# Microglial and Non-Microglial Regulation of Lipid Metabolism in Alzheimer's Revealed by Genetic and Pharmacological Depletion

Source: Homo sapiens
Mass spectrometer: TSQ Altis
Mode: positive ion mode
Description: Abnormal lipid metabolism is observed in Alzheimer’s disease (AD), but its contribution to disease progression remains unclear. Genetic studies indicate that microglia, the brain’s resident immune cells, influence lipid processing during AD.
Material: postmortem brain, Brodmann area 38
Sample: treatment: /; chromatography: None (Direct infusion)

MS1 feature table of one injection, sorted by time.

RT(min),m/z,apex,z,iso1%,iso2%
0.04,432.3,2.7e5,-,-,-
0.04,342.3,2.4e5,-,-,-
0.05,316.1,3.1e5,-,-,-
0.05,492.3,3.0e5,-,-,-
0.05,550.3,2.6e5,-,-,-
0.05,484.5,1.6e5,-,-,-
0.07,418.6,5.1e4,-,-,-
0.08,584.0,1.7e5,-,-,-
0.08,436.0,9.8e4,-,-,-
0.11,477.2,2.9e5,-,-,-
0.11,558.2,2.8e5,-,-,-
0.11,423.6,2.6e5,-,-,-
0.11,356.0,1.0e5,-,-,-
0.11,508.8,1.0e5,-,-,-
0.12,308.2,2.4e5,-,-,-
0.12,591.9,1.3e5,-,-,-
0.13,440.2,2.9e5,-,-,-
0.15,256.1,2.6e5,-,-,-
0.15,556.1,2.5e5,-,-,-
0.17,534.5,3.1e5,-,-,-
0.17,582.8,9.4e4,-,-,-
0.19,572.0,2.1e5,-,-,-
0.19,567.0,7.6e4,-,-,-
0.20,492.8,5.7e4,-,-,-
0.21,382.3,3.2e5,-,-,-
0.21,425.2,2.6e5,-,-,-
0.21,598.0,2.0e5,-,-,-
0.21,440.4,1.1e5,-,-,-
0.23,398.2,2.7e5,-,-,-
0.23,392.5,1.3e5,-,-,-
0.23,411.8,3.2e4,-,-,-
0.24,315.1,2.9e5,-,-,-
0.24,344.4,2.3e5,-,-,-
0.24,596.1,1.9e5,-,-,-
0.25,592.3,3.0e5,-,-,-
0.25,296.0,3.0e5,-,-,-
0.25,312.2,2.9e5,-,-,-
0.25,384.3,2.8e5,-,-,-
0.25,476.5,2.7e5,-,-,-
0.25,585.1,1.3e5,-,-,-
